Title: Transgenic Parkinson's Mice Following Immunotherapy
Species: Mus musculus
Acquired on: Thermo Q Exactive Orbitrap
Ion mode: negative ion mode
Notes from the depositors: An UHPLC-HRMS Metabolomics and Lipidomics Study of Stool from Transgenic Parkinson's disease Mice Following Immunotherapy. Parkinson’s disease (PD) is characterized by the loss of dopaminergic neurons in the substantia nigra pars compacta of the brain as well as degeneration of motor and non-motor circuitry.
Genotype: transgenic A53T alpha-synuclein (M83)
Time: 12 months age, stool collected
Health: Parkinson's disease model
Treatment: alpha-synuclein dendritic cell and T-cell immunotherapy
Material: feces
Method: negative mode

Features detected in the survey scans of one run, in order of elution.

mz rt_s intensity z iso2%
686.839 237 2.4e4 - -
1073.770 237 2.4e4 - -
918.804 237 1.9e4 - -
819.795 237 1.7e4 - -
586.903 237 1.6e4 - -
1196.772 237 1.4e4 - -
226.969 237 1.4e4 - -
597.846 237 5.9e4 - -
248.939 237 2.9e4 - -
650.811 237 2.6e4 - -
384.894 237 2.2e4 - -
748.811 237 1.6e4 - -
1077.019 237 1.5e4 - -
786.768 237 1.4e4 - -
249.001 237 4.4e4 - -
664.819 237 2.4e4 - -
1070.750 237 2.0e4 - -
448.811 237 1.4e4 - -
249.064 237 1.4e4 - -
1054.780 237 1.4e4 - -
600.853 238 5.1e4 - -
400.156 238 3.2e4 - -
1060.797 238 2.9e4 - -
384.851 238 2.2e4 - -
356.166 238 2.2e4 - -
605.121 238 2.0e4 - -
536.131 238 1.6e4 - -
520.973 238 1.4e4 - -
781.829 238 5.2e4 - -
602.849 238 2.2e4 - -
384.880 238 1.4e4 - -
662.822 239 6.4e4 - -
1224.721 239 5.8e4 - -
866.788 239 3.3e4 - -
823.819 239 2.0e4 - -
248.932 239 1.9e4 - -
387.942 239 1.6e4 - -
756.880 239 1.5e4 - -
514.925 239 2.0e4 - -
650.914 239 1.9e4 - -
784.816 239 1.4e4 - -
646.855 239 1.4e4 - -
708.827 239 3.8e4 - -
491.133 239 1.8e4 - -
863.780 239 1.5e4 - -
384.983 240 1.9e4 - -
1002.761 240 1.5e4 - -
248.926 240 3.9e4 - -
248.917 240 3.2e4 - -
248.992 240 2.9e4 - -
945.782 240 2.5e4 - -
959.793 240 2.2e4 - -
384.997 240 2.1e4 - -
1020.761 241 1.4e4 - -
1496.671 241 1.7e4 - -
976.761 241 1.8e4 - -
384.991 241 1.6e4 - -
384.887 241 1.4e4 - -
248.989 242 2.1e4 - -
1118.751 242 1.4e4 - -
249.005 243 2.2e4 - -
1092.739 243 1.5e4 - -
355.837 243 1.4e4 - -
248.997 243 2.5e4 - -
385.006 243 1.7e4 - -
356.105 244 4.6e4 - -
248.919 244 3.5e4 - -
317.875 244 1.4e4 - -
476.943 244 1.5e4 - -
248.909 244 1.5e4 - -
249.015 245 1.4e4 - -
212.900 245 2.5e4 - -
828.767 246 2.0e4 - -
941.766 246 1.4e4 - -
248.935 247 2.5e4 - -
519.918 247 2.1e4 - -
411.893 247 1.4e4 - -
288.953 247 1.7e4 - -
554.887 248 1.6e4 - -
248.985 248 1.9e4 - -
462.912 248 1.7e4 - -
480.927 248 1.7e4 - -
325.867 249 1.7e4 - -
1325.730 249 1.6e4 - -
840.787 249 1.4e4 - -
1214.763 250 1.8e4 - -
461.919 250 1.7e4 - -
226.969 250 1.5e4 - -
248.923 250 4.6e4 - -
248.994 250 3.2e4 - -
384.862 250 3.1e4 - -
249.002 250 2.7e4 - -
384.999 250 2.4e4 - -
431.856 250 1.9e4 - -
248.931 250 1.9e4 - -
384.879 250 1.5e4 - -
467.385 250 1.4e4 - -
521.010 250 1.4e4 - -
249.006 251 2.3e4 - -
710.824 251 1.5e4 - -
